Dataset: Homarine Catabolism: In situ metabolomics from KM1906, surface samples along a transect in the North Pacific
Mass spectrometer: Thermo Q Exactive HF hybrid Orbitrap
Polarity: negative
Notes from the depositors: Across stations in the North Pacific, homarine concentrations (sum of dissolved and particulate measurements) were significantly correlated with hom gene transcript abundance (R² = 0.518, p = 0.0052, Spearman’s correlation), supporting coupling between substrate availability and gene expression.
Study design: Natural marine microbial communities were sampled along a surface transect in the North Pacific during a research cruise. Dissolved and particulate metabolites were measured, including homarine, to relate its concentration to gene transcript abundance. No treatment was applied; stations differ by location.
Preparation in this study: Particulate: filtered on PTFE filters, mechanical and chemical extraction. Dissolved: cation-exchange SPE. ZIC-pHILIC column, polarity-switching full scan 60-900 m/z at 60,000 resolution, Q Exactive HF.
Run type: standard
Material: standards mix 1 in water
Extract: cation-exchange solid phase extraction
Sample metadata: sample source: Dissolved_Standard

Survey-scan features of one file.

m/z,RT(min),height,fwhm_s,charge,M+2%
76.969,8.84,1.0e6,77,-,-
194.940,8.90,4.9e5,73,-,-
61.987,8.92,2.2e6,9,-,-
76.969,8.92,9.9e5,13,-,-
116.928,8.93,1.1e6,9,-,-
61.017,8.93,5.0e5,10,-,-
173.957,8.93,4.7e5,74,-,-
61.987,9.08,2.2e6,9,-,-
116.928,9.08,1.0e6,25,-,-
174.954,9.10,3.3e5,72,-,-
61.987,9.15,2.4e6,15,-,-
315.097,9.16,7.3e5,18,1,-
194.906,9.16,6.7e5,137,-,-
114.055,9.16,6.6e5,17,-,-
132.056,9.19,3.6e5,11,-,-
106.040,9.21,1.5e6,9,-,-
107.035,9.21,4.3e5,11,-,-
109.040,9.21,4.0e5,10,-,-
293.115,9.25,5.0e6,16,1,2
61.996,9.30,8.1e5,60,-,-
61.017,9.33,5.1e5,5,-,-
202.048,9.33,3.9e5,24,-,-
211.912,9.34,3.8e5,10,-,-
208.934,9.36,1.5e6,19,-,-
210.932,9.36,5.8e5,21,-,-
286.912,9.36,4.2e5,23,-,-
61.017,9.36,4.1e5,13,-,-
180.066,9.37,1.8e6,19,-,-
96.969,9.43,4.4e5,18,-,-
187.108,9.45,6.0e6,18,1,-
106.040,9.51,1.6e6,4,-,-
209.091,9.51,5.8e5,18,-,-
61.001,9.53,3.4e5,46,-,-
61.987,9.60,2.2e6,10,-,-
80.964,9.60,8.3e5,130,-,-
96.976,9.60,4.8e5,23,-,-
106.040,9.62,2.1e6,8,-,-
107.035,9.62,6.1e5,5,-,-
83.024,9.62,5.4e5,5,-,-
145.051,9.62,3.5e5,5,-,-
